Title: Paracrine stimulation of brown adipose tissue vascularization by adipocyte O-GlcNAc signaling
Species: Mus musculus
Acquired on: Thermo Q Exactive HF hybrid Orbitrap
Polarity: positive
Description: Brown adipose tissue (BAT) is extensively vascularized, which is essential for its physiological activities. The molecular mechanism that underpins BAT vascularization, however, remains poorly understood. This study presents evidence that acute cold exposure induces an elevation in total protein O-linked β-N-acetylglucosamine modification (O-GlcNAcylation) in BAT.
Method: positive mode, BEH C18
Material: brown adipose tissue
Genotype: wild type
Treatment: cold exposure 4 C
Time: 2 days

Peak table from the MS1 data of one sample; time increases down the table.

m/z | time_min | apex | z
323.258 | 9.81 | 1.1e6 | -
165.128 | 9.81 | 1.0e6 | -
197.154 | 9.81 | 9.9e5 | -
185.154 | 9.81 | 9.2e5 | -
199.170 | 9.81 | 9.0e5 | -
250.178 | 9.81 | 8.6e5 | -
183.138 | 9.81 | 8.5e5 | -
284.295 | 9.81 | 8.3e5 | -
243.195 | 9.81 | 8.1e5 | -
149.133 | 9.81 | 7.2e5 | -
207.175 | 9.81 | 7.2e5 | -
153.128 | 9.81 | 6.9e5 | -
171.138 | 9.81 | 6.8e5 | -
452.314 | 9.81 | 6.7e5 | -
181.159 | 9.81 | 6.3e5 | -
83.086 | 9.81 | 6.2e5 | -
279.232 | 9.81 | 6.1e5 | -
297.279 | 9.81 | 6.0e5 | -
139.112 | 9.81 | 5.7e5 | -
169.122 | 9.81 | 5.7e5 | -
157.122 | 9.81 | 5.5e5 | -
161.133 | 9.81 | 5.3e5 | -
165.164 | 9.81 | 5.0e5 | -
133.101 | 9.81 | 4.6e5 | -
151.112 | 9.81 | 4.5e5 | -
148.097 | 9.81 | 4.3e5 | -
125.096 | 9.81 | 4.2e5 | -
70.311 | 9.81 | 3.9e5 | -
139.148 | 9.81 | 3.7e5 | -
81.070 | 9.81 | 3.5e5 | -
97.065 | 9.81 | 3.4e5 | -
242.212 | 9.82 | 4.6e6 | 1
429.769 | 9.82 | 3.5e6 | 2
131.091 | 9.82 | 3.1e6 | -
551.332 | 9.82 | 3.0e6 | 2
562.327 | 9.82 | 3.0e6 | 1
270.279 | 9.82 | 2.9e6 | 1
530.380 | 9.82 | 2.6e6 | -
131.093 | 9.82 | 2.3e6 | -
429.271 | 9.82 | 1.8e6 | -
535.356 | 9.82 | 1.6e6 | 2
136.587 | 9.82 | 1.3e6 | -
467.796 | 9.82 | 1.2e6 | -
136.588 | 9.82 | 9.5e5 | -
131.342 | 9.82 | 9.0e5 | -
184.074 | 9.82 | 7.1e5 | -
131.343 | 9.82 | 6.3e5 | -
98.984 | 9.82 | 4.4e5 | -
506.362 | 9.82 | 4.2e5 | -
413.794 | 9.83 | 1.6e6 | 2
550.834 | 9.83 | 1.1e6 | -
290.668 | 9.83 | 6.8e5 | -
808.036 | 9.83 | 5.7e5 | -
596.598 | 9.83 | 5.1e5 | -
1047.737 | 9.84 | 2.7e6 | -
289.649 | 9.84 | 1.3e6 | 2
522.322 | 9.84 | 9.4e5 | 2
76.076 | 9.84 | 7.8e5 | -
446.791 | 9.84 | 6.5e5 | -
310.162 | 9.84 | 5.8e5 | 2
289.150 | 9.84 | 3.3e5 | -
504.307 | 9.85 | 4.1e6 | 1
281.663 | 9.85 | 2.2e6 | 2
400.759 | 9.85 | 1.3e6 | 2
385.182 | 9.85 | 1.1e6 | -
369.210 | 9.85 | 7.1e5 | -
530.308 | 9.85 | 5.6e5 | 1
387.183 | 9.85 | 3.3e5 | -
260.639 | 9.86 | 1.1e6 | -
550.388 | 9.87 | 1.7e6 | 1
432.277 | 9.87 | 1.1e6 | -
269.247 | 9.87 | 6.1e5 | -
325.167 | 9.87 | 5.1e5 | -
339.220 | 9.87 | 4.6e5 | -
307.194 | 9.88 | 1.6e6 | -
323.167 | 9.88 | 1.2e6 | -
325.211 | 9.88 | 9.2e5 | -
323.243 | 9.88 | 5.9e5 | -
355.193 | 9.88 | 5.5e5 | -
322.170 | 9.88 | 4.9e5 | -
242.212 | 9.89 | 4.8e6 | 1
508.340 | 9.89 | 9.5e5 | -
118.979 | 9.89 | 9.0e5 | -
793.628 | 9.89 | 6.4e5 | -
198.186 | 9.89 | 5.0e5 | -
129.980 | 9.89 | 4.6e5 | -
431.384 | 9.89 | 4.4e5 | -
113.964 | 9.89 | 4.2e5 | -
220.167 | 9.89 | 3.7e5 | -
149.972 | 9.89 | 3.6e5 | -
349.271 | 9.89 | 3.3e5 | -
250.178 | 9.90 | 2.0e6 | 1
647.570 | 9.90 | 1.1e6 | 1
221.175 | 9.90 | 9.7e5 | -
116.972 | 9.90 | 5.1e5 | -
625.588 | 9.90 | 4.1e5 | -
362.303 | 9.90 | 3.6e5 | -
353.245 | 9.90 | 3.1e6 | 1
367.282 | 9.90 | 2.7e6 | -
424.283 | 9.90 | 7.2e5 | 1
